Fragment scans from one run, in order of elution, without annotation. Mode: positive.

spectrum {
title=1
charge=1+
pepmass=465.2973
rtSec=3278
ProductMz;abundance
100.0759;1.00
157.0832;0.27
465.2964;0.22
148.8644;0.05
}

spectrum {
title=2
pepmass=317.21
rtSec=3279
ProductMz;abundance
270.1971;1.00
217.1218;0.53
255.1737;0.29
271.2004;0.19
218.1250;0.07
228.1505;0.07
163.0750;0.06
256.1772;0.05
286.1919;0.05
202.1350;0.04
}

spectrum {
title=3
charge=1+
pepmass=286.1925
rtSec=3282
ProductMz;abundance
217.1219;1.00
286.1904;0.15
218.1250;0.12
231.1377;0.08
269.2256;0.08
230.1298;0.06
229.1217;0.05
161.0594;0.05
243.1375;0.04
215.1062;0.04
}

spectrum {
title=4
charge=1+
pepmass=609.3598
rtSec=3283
ProductMz;abundance
292.2628;1.00
609.3596;0.61
293.2661;0.27
270.1971;0.11
217.1222;0.04
81.0703;0.04
}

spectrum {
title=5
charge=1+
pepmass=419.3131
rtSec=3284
ProductMz;abundance
419.3130;1.00
149.0231;0.02
269.1902;0.01
81.0704;0.01
148.8696;0.01
69.0705;0.01
90.0558;0.01
71.0862;0.01
104.1072;0.01
379.1870;0.01
72.9458;0.01
95.0857;0.01
133.1003;0.01
55.0550;0.01
123.1168;0.01
93.0701;0.01
83.0860;0.01
85.1015;0.01
}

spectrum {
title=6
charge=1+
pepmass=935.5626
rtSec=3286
ProductMz;abundance
479.2766;1.00
371.2181;0.24
480.2798;0.18
353.2075;0.05
457.2948;0.04
292.2631;0.04
}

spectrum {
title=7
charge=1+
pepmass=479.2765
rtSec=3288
ProductMz;abundance
479.2766;1.00
371.2183;0.63
353.2075;0.18
372.2219;0.11
325.2126;0.10
354.2107;0.03
229.0830;0.03
}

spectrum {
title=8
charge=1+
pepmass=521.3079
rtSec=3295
ProductMz;abundance
521.3075;1.00
445.2695;0.10
463.2823;0.07
479.2323;0.06
184.0729;0.05
480.2340;0.04
481.2894;0.04
481.2302;0.03
479.2757;0.03
480.2794;0.02
104.1074;0.02
395.1671;0.01
269.1893;0.01
113.9746;0.01
455.9007;0.01
72.9446;0.01
464.0061;0.01
304.2229;0.01
}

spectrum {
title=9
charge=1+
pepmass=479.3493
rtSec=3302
ProductMz;abundance
188.0928;1.00
70.0658;0.35
371.2185;0.21
83.0860;0.10
69.0705;0.09
97.1016;0.09
353.2080;0.08
479.3488;0.08
292.2629;0.06
189.0962;0.06
111.1170;0.05
439.2816;0.05
}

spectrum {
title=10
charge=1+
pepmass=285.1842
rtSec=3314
ProductMz;abundance
257.1893;1.00
285.1842;0.95
243.1738;0.34
229.1582;0.18
258.1928;0.16
187.1113;0.15
229.1218;0.10
243.1377;0.07
267.1737;0.07
227.1426;0.06
241.1580;0.05
157.0645;0.05
244.1772;0.05
}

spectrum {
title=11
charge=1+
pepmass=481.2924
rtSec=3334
ProductMz;abundance
481.2924;1.00
355.2230;0.48
356.2271;0.07
202.1069;0.03
}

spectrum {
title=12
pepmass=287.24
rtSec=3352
ProductMz;abundance
287.2362;1.00
163.1114;0.22
231.1739;0.06
137.0958;0.06
269.2258;0.05
109.1013;0.05
231.1375;0.04
123.1168;0.04
217.1220;0.04
199.1478;0.04
213.1633;0.03
135.1165;0.03
107.0857;0.03
268.1769;0.02
164.1147;0.02
243.2104;0.02
93.0702;0.02
95.0858;0.02
}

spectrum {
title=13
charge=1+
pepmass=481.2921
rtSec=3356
ProductMz;abundance
481.2920;1.00
355.2229;0.50
356.2266;0.08
111.0806;0.05
69.0705;0.03
417.2778;0.03
}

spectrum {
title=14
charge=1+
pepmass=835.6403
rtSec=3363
ProductMz;abundance
184.0730;1.00
437.3019;0.72
421.3289;0.16
438.3039;0.15
83.0860;0.05
86.0967;0.05
104.1070;0.04
148.8692;0.04
}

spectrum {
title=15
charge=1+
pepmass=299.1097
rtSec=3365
ProductMz;abundance
257.2665;1.00
256.2632;0.14
258.2698;0.11
299.1096;0.05
}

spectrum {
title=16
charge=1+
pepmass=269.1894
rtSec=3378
ProductMz;abundance
269.1896;1.00
199.1115;0.38
213.1271;0.13
227.1427;0.09
157.0647;0.08
200.1149;0.05
171.0802;0.05
215.1428;0.03
185.0958;0.02
241.1584;0.02
109.1014;0.02
199.1474;0.02
145.0647;0.02
}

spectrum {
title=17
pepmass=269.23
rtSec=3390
ProductMz;abundance
199.1114;1.00
213.1270;0.34
227.1426;0.24
157.0646;0.22
200.1147;0.13
171.0801;0.12
215.1429;0.08
185.0959;0.06
241.1583;0.05
83.0860;0.05
213.1633;0.04
214.1321;0.04
}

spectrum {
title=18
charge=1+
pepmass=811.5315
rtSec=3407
ProductMz;abundance
417.2607;1.00
184.0731;0.38
363.3245;0.22
418.2643;0.15
345.3143;0.07
81.0704;0.06
364.3279;0.06
327.3042;0.05
95.0860;0.05
83.0860;0.04
97.1015;0.04
279.2677;0.04
}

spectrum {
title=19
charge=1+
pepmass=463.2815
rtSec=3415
ProductMz;abundance
463.2807;1.00
355.2231;0.40
356.2269;0.07
81.0704;0.02
}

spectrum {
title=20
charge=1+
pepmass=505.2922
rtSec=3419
ProductMz;abundance
463.2816;1.00
464.2852;0.59
355.2230;0.23
465.2928;0.10
356.2263;0.07
}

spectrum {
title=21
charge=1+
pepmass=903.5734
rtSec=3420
ProductMz;abundance
463.2816;1.00
464.2851;0.19
355.2233;0.14
}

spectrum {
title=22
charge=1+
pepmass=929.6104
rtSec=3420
ProductMz;abundance
463.2817;1.00
464.2852;0.17
355.2234;0.15
489.3184;0.10
}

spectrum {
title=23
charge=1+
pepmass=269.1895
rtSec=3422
ProductMz;abundance
269.1894;1.00
199.1114;0.38
213.1270;0.14
227.1426;0.09
157.0646;0.09
171.0801;0.05
200.1147;0.05
215.1429;0.03
241.1584;0.02
185.0959;0.02
109.1013;0.02
83.0860;0.02
145.0645;0.02
}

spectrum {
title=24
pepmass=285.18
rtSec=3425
ProductMz;abundance
267.1739;1.00
215.1065;0.46
225.1269;0.36
197.0959;0.34
171.0802;0.26
199.1118;0.20
211.1114;0.18
213.1272;0.17
241.1581;0.16
257.1903;0.16
229.1218;0.15
268.1774;0.14
187.1114;0.12
215.1427;0.12
243.1378;0.10
254.1664;0.10
239.1423;0.09
95.0859;0.09
}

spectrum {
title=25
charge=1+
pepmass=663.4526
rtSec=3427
ProductMz;abundance
495.2654;1.00
439.2027;0.44
496.2689;0.22
551.3275;0.10
383.1401;0.08
440.2056;0.06
269.1897;0.06
}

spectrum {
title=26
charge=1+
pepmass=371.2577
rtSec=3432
ProductMz;abundance
270.1973;1.00
217.1220;0.52
255.1739;0.33
271.2007;0.19
228.1507;0.08
218.1253;0.08
256.1772;0.06
95.0859;0.05
202.1351;0.05
121.1012;0.04
}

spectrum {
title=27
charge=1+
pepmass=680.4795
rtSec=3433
ProductMz;abundance
495.2654;1.00
551.3275;0.29
496.2685;0.21
439.2033;0.18
552.3306;0.10
269.1899;0.09
69.0705;0.05
}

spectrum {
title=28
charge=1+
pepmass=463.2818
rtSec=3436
ProductMz;abundance
463.2803;1.00
355.2230;0.32
356.2267;0.06
69.0706;0.04
95.0857;0.02
423.2850;0.02
}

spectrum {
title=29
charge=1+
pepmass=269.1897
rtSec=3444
ProductMz;abundance
269.1894;1.00
199.1114;0.39
255.1739;0.16
213.1270;0.13
157.0645;0.08
227.1426;0.08
171.0801;0.05
200.1146;0.05
241.1583;0.03
202.1350;0.03
228.1508;0.03
215.1430;0.03
185.0959;0.02
214.1355;0.02
}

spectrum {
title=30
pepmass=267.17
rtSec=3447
ProductMz;abundance
267.1739;1.00
197.0959;0.57
253.1583;0.24
211.1114;0.11
249.1634;0.11
197.1322;0.09
225.1272;0.07
198.0990;0.05
239.1431;0.04
211.1481;0.04
98.9844;0.03
207.1166;0.03
238.1347;0.03
95.0858;0.03
225.1635;0.02
226.1346;0.02
}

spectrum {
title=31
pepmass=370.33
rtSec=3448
ProductMz;abundance
270.1971;1.00
217.1218;0.48
255.1737;0.33
228.1504;0.08
202.1348;0.05
335.2932;0.04
241.1580;0.04
}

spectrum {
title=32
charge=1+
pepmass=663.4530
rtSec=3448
ProductMz;abundance
495.2653;1.00
439.2029;0.43
496.2688;0.20
551.3273;0.13
383.1398;0.09
440.2062;0.08
}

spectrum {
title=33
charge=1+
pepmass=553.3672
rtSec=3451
ProductMz;abundance
269.1894;1.00
215.1063;0.58
270.1927;0.16
285.1843;0.13
199.1114;0.12
216.1096;0.07
284.1036;0.06
267.1737;0.06
205.1219;0.04
}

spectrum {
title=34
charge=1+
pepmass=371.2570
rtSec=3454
ProductMz;abundance
270.1972;1.00
217.1220;0.48
255.1738;0.33
271.2007;0.19
335.2931;0.09
228.1506;0.07
218.1252;0.06
317.2831;0.06
95.0859;0.05
202.1349;0.05
256.1772;0.05
241.1583;0.05
81.0704;0.04
286.1923;0.04
}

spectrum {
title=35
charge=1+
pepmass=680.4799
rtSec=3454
ProductMz;abundance
495.2654;1.00
551.3275;0.31
496.2689;0.23
439.2033;0.23
269.1898;0.10
552.3305;0.08
607.3907;0.04
}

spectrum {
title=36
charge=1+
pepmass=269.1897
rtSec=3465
ProductMz;abundance
269.1893;1.00
199.1113;0.38
255.1737;0.34
213.1269;0.15
227.1425;0.10
157.0645;0.09
202.1348;0.06
171.0801;0.05
228.1507;0.05
241.1582;0.05
200.1144;0.05
214.1341;0.03
185.0957;0.03
215.1424;0.02
83.0860;0.02
}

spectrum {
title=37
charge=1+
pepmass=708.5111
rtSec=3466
ProductMz;abundance
495.2652;1.00
551.3275;0.33
439.2023;0.20
496.2689;0.16
269.1898;0.07
552.3322;0.07
95.0858;0.07
81.0703;0.06
83.0860;0.05
607.3897;0.05
}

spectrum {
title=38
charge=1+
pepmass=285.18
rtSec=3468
ProductMz;abundance
285.1843;1.00
217.1219;0.53
267.1738;0.38
215.1063;0.17
225.1269;0.15
229.1219;0.15
199.1114;0.12
243.1376;0.10
197.0957;0.08
257.1895;0.08
268.1770;0.07
211.1113;0.07
213.1270;0.05
171.0800;0.05
239.1427;0.05
254.1661;0.04
230.1303;0.04
243.1739;0.03
}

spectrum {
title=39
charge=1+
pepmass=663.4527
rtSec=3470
ProductMz;abundance
495.2656;1.00
439.2032;0.39
496.2692;0.19
551.3279;0.11
383.1403;0.08
440.2067;0.07
}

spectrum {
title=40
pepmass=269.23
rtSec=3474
ProductMz;abundance
199.1113;1.00
213.1269;0.37
255.1737;0.29
227.1425;0.23
157.0644;0.23
171.0800;0.13
200.1145;0.12
241.1581;0.09
215.1427;0.08
228.1507;0.07
185.0957;0.06
202.1347;0.05
214.1337;0.05
83.0859;0.04
}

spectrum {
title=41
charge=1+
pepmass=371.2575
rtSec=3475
ProductMz;abundance
270.1971;1.00
217.1218;0.40
255.1737;0.29
271.2004;0.18
228.1505;0.07
218.1251;0.05
301.2883;0.05
202.1348;0.05
256.1770;0.05
}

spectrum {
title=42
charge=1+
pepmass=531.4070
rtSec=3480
ProductMz;abundance
105.0008;1.00
73.0290;0.17
57.0707;0.12
71.0862;0.10
69.0705;0.07
85.1017;0.06
77.0061;0.06
97.1016;0.05
}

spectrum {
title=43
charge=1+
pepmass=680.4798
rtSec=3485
ProductMz;abundance
495.2655;1.00
551.3276;0.32
439.2031;0.26
496.2690;0.22
309.2783;0.20
269.1896;0.09
81.0704;0.08
552.3318;0.08
70.0658;0.07
69.0705;0.05
67.0549;0.05
310.2817;0.05
109.1013;0.05
83.0860;0.04
}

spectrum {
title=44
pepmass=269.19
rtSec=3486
ProductMz;abundance
269.1895;1.00
199.1115;0.36
213.1271;0.14
227.1427;0.08
157.0646;0.08
171.0802;0.05
200.1148;0.05
215.1429;0.03
255.1739;0.03
241.1584;0.03
185.0959;0.02
228.1506;0.02
}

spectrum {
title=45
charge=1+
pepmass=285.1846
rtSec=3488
ProductMz;abundance
285.1843;1.00
267.1738;0.43
225.1270;0.19
199.1114;0.16
215.1063;0.12
211.1114;0.08
268.1772;0.08
213.1270;0.07
197.0957;0.06
229.1220;0.06
217.1219;0.06
239.1426;0.05
254.1661;0.05
257.1894;0.04
171.0801;0.04
243.1376;0.04
157.0645;0.03
187.1114;0.03
}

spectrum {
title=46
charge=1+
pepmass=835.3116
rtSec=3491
ProductMz;abundance
418.1601;1.00
184.0732;0.39
419.1636;0.15
83.0861;0.08
97.1016;0.08
69.0705;0.08
195.9615;0.05
}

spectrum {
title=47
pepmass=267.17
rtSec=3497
ProductMz;abundance
267.1737;1.00
253.1581;0.62
197.0957;0.23
197.1322;0.17
225.1268;0.09
211.1112;0.08
226.1347;0.06
211.1475;0.06
98.9844;0.06
239.1428;0.06
191.1793;0.05
95.0858;0.04
225.1634;0.03
109.1013;0.03
81.0703;0.03
69.0704;0.03
209.1894;0.03
183.0801;0.03
}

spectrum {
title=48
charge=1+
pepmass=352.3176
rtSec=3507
ProductMz;abundance
102.0916;1.00
84.0813;0.56
352.3198;0.41
83.0860;0.07
97.1015;0.05
}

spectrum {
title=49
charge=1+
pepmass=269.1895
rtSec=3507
ProductMz;abundance
269.1894;1.00
199.1114;0.39
213.1270;0.13
157.0645;0.09
227.1426;0.09
200.1147;0.05
171.0801;0.05
215.1429;0.03
241.1582;0.02
185.0958;0.02
}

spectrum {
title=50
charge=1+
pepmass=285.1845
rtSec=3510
ProductMz;abundance
285.1844;1.00
267.1740;0.71
215.1064;0.28
225.1271;0.22
199.1115;0.14
268.1772;0.13
197.0959;0.12
229.1220;0.09
254.1663;0.08
171.0802;0.08
211.1115;0.07
213.1271;0.07
241.1586;0.06
257.1898;0.05
239.1424;0.05
243.1377;0.05
243.1738;0.04
216.1097;0.04
}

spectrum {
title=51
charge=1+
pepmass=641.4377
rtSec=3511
ProductMz;abundance
641.4373;1.00
148.8669;0.11
253.1579;0.10
268.1765;0.08
113.9767;0.07
269.1894;0.07
83.0859;0.07
104.1071;0.07
611.3295;0.07
89.0601;0.07
274.2178;0.07
90.0558;0.06
291.7769;0.06
489.2007;0.06
95.0857;0.06
623.0726;0.06
67.0549;0.06
629.0981;0.06
}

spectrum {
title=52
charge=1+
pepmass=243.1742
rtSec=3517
ProductMz;abundance
173.0958;1.00
243.1740;0.82
174.0992;0.11
187.1114;0.08
}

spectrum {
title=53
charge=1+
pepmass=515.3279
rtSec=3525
ProductMz;abundance
403.2027;1.00
347.1393;0.45
404.2061;0.20
291.0771;0.10
459.2657;0.08
348.1428;0.08
}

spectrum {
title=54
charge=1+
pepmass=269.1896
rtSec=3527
ProductMz;abundance
269.1892;1.00
199.1113;0.39
213.1269;0.13
227.1425;0.09
157.0645;0.08
200.1146;0.05
171.0800;0.05
215.1426;0.03
185.0958;0.02
241.1582;0.02
}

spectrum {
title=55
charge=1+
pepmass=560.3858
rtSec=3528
ProductMz;abundance
403.2028;1.00
459.2655;0.34
404.2063;0.21
269.1894;0.20
347.1393;0.19
460.2684;0.09
69.0705;0.05
321.0750;0.05
515.3272;0.04
97.1014;0.04
270.1931;0.04
}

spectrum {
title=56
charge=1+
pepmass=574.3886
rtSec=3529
ProductMz;abundance
269.1893;1.00
335.0904;0.35
309.0746;0.21
323.0901;0.20
352.1166;0.14
270.1929;0.13
59.0611;0.10
70.0657;0.08
199.1113;0.07
81.0703;0.05
}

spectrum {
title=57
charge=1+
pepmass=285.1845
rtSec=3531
ProductMz;abundance
285.1843;1.00
267.1739;0.60
225.1270;0.27
215.1064;0.17
199.1113;0.14
268.1772;0.10
254.1660;0.09
229.1219;0.09
213.1269;0.09
197.0958;0.09
239.1426;0.08
171.0800;0.08
211.1113;0.08
257.1893;0.06
213.1634;0.05
243.1377;0.05
183.0804;0.04
226.1301;0.04
}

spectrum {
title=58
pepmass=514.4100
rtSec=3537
ProductMz;abundance
403.2025;1.00
347.1392;0.50
459.2655;0.11
291.0771;0.10
74.0969;0.05
}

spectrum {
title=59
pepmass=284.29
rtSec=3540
ProductMz;abundance
267.1737;1.00
225.1270;0.68
199.1114;0.32
254.1660;0.26
213.1271;0.22
284.2940;0.21
239.1423;0.17
211.1115;0.16
197.0957;0.14
183.0800;0.11
201.1271;0.10
229.1220;0.09
238.1348;0.08
255.1740;0.07
171.0800;0.07
231.1375;0.06
185.0954;0.06
243.1377;0.05
}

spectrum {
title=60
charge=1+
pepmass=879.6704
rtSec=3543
ProductMz;abundance
191.1063;1.00
393.3144;0.54
411.3253;0.45
173.0958;0.27
175.1115;0.20
69.0705;0.16
215.1426;0.14
394.3181;0.09
412.3284;0.09
213.1270;0.08
83.0860;0.07
192.1096;0.07
81.0704;0.06
95.0859;0.05
267.1738;0.05
109.1014;0.05
231.1374;0.05
269.1890;0.05
}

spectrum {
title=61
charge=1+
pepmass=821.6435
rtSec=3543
ProductMz;abundance
191.1062;1.00
393.3142;0.53
411.3252;0.45
173.0958;0.28
175.1114;0.24
69.0705;0.19
215.1427;0.14
394.3177;0.09
213.1270;0.09
412.3288;0.08
83.0860;0.07
192.1095;0.06
323.2360;0.06
269.1894;0.05
231.1377;0.05
81.0703;0.05
267.1738;0.04
109.1013;0.04
}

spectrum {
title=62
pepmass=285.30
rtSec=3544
ProductMz;abundance
267.1737;1.00
225.1269;0.67
199.1114;0.42
254.1659;0.29
213.1270;0.27
285.2975;0.24
268.1771;0.18
239.1426;0.18
211.1113;0.18
197.0959;0.12
183.0802;0.12
229.1219;0.11
226.1299;0.10
201.1269;0.09
238.1345;0.08
255.1729;0.08
215.1062;0.08
171.0800;0.08
}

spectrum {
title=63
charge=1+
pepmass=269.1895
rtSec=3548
ProductMz;abundance
269.1893;1.00
199.1114;0.38
213.1269;0.13
157.0645;0.08
227.1425;0.08
200.1147;0.05
171.0801;0.05
215.1429;0.03
241.1582;0.02
185.0959;0.02
}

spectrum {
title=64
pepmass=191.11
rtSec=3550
ProductMz;abundance
108.9044;1.00
149.9305;0.85
173.0958;0.35
191.1063;0.33
149.0232;0.07
145.1007;0.05
}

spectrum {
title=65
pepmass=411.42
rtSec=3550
ProductMz;abundance
191.1063;1.00
173.0958;0.44
175.1114;0.25
393.3144;0.22
69.0705;0.20
215.1427;0.11
192.1095;0.11
213.1270;0.09
394.3180;0.07
83.0860;0.07
109.1014;0.04
174.0992;0.04
}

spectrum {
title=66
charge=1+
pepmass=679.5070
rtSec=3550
ProductMz;abundance
269.1893;1.00
270.1925;0.12
199.1112;0.11
70.0657;0.04
213.1270;0.04
227.1427;0.04
}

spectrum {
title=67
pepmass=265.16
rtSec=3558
ProductMz;abundance
265.1581;1.00
247.1475;0.60
232.1241;0.15
248.1510;0.10
217.1010;0.04
}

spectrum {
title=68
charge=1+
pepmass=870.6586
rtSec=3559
ProductMz;abundance
375.3036;1.00
376.3069;0.21
69.0705;0.16
249.1633;0.15
251.1790;0.12
83.0860;0.06
191.1064;0.06
81.0704;0.04
}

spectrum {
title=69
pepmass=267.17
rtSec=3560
ProductMz;abundance
249.1633;1.00
267.1739;0.87
250.1665;0.18
207.1164;0.16
248.1508;0.12
234.1399;0.09
157.1009;0.08
193.1009;0.06
197.0958;0.06
181.1008;0.05
197.1322;0.05
211.1113;0.05
}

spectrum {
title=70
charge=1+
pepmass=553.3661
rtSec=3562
ProductMz;abundance
267.1737;1.00
269.1893;0.64
285.1842;0.43
268.1770;0.14
270.1926;0.10
199.1114;0.08
286.1879;0.07
225.1272;0.06
284.1031;0.05
}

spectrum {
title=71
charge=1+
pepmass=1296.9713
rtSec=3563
ProductMz;abundance
375.3035;1.00
376.3071;0.13
249.1635;0.13
251.1791;0.09
}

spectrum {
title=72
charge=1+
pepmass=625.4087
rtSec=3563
ProductMz;abundance
268.1816;1.00
253.1582;0.39
215.1064;0.17
269.1850;0.15
267.1739;0.06
269.1530;0.06
313.2735;0.06
284.1766;0.05
95.0860;0.04
254.1615;0.04
}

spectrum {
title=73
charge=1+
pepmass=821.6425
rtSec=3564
ProductMz;abundance
191.1062;1.00
393.3142;0.49
411.3250;0.40
173.0958;0.26
175.1114;0.22
69.0705;0.16
215.1426;0.13
394.3177;0.10
412.3284;0.09
213.1268;0.09
192.1095;0.08
83.0860;0.06
269.1893;0.05
323.2349;0.05
109.1012;0.04
267.1743;0.04
}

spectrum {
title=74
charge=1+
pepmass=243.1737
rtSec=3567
ProductMz;abundance
173.0958;1.00
243.1738;0.79
174.0991;0.12
187.1115;0.09
}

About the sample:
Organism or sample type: Aspergillus wentii
Acquired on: Q Exactive
Title: FAC-MS A terreus
Accession: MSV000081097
